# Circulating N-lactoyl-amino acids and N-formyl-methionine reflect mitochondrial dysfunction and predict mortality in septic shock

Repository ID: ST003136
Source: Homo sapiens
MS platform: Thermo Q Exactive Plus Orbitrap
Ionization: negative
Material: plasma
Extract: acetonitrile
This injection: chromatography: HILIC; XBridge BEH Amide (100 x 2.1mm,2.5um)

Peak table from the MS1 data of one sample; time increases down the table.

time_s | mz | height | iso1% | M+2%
660 | 256.950 | 6.9e4 | - | -
660 | 276.950 | 4.1e4 | - | -
661 | 305.023 | 8.4e4 | - | -
668 | 294.906 | 3.2e4 | - | -
668 | 172.950 | 3.1e4 | - | -
670 | 320.914 | 3.3e4 | - | -
671 | 314.905 | 5.1e4 | - | -
671 | 446.964 | 3.3e4 | - | -
673 | 216.928 | 1.7e5 | - | -
673 | 198.918 | 4.7e4 | - | -
675 | 91.030 | 1.6e5 | - | -
681 | 122.025 | 5.3e4 | - | -
681 | 191.011 | 5.2e4 | - | -
681 | 172.951 | 3.2e4 | - | -
682 | 175.946 | 3.7e4 | - | -
683 | 344.005 | 5.2e4 | - | -
686 | 178.973 | 6.5e5 | - | -
686 | 194.946 | 1.2e5 | - | -
691 | 91.030 | 1.4e5 | - | -
695 | 254.913 | 4.5e4 | - | -
697 | 91.030 | 1.5e5 | - | -
697 | 276.895 | 4.5e4 | - | -
697 | 387.026 | 2.8e4 | - | -
699 | 176.936 | 5.8e4 | - | -
699 | 336.888 | 4.0e4 | - | -
701 | 174.947 | 6.5e5 | - | -
701 | 111.009 | 4.0e5 | - | -
703 | 191.011 | 5.2e4 | - | -
705 | 246.950 | 7.6e4 | - | -
705 | 117.019 | 6.4e4 | - | -
705 | 196.895 | 3.2e4 | - | -
707 | 172.951 | 3.0e4 | - | -
711 | 91.030 | 1.4e5 | - | -
713 | 172.951 | 3.0e4 | - | -
716 | 191.012 | 5.0e4 | - | -
722 | 91.030 | 1.2e5 | - | -
725 | 312.891 | 6.6e4 | - | -
734 | 91.030 | 1.4e5 | - | -
735 | 350.861 | 5.7e4 | - | -
735 | 191.011 | 5.1e4 | - | -
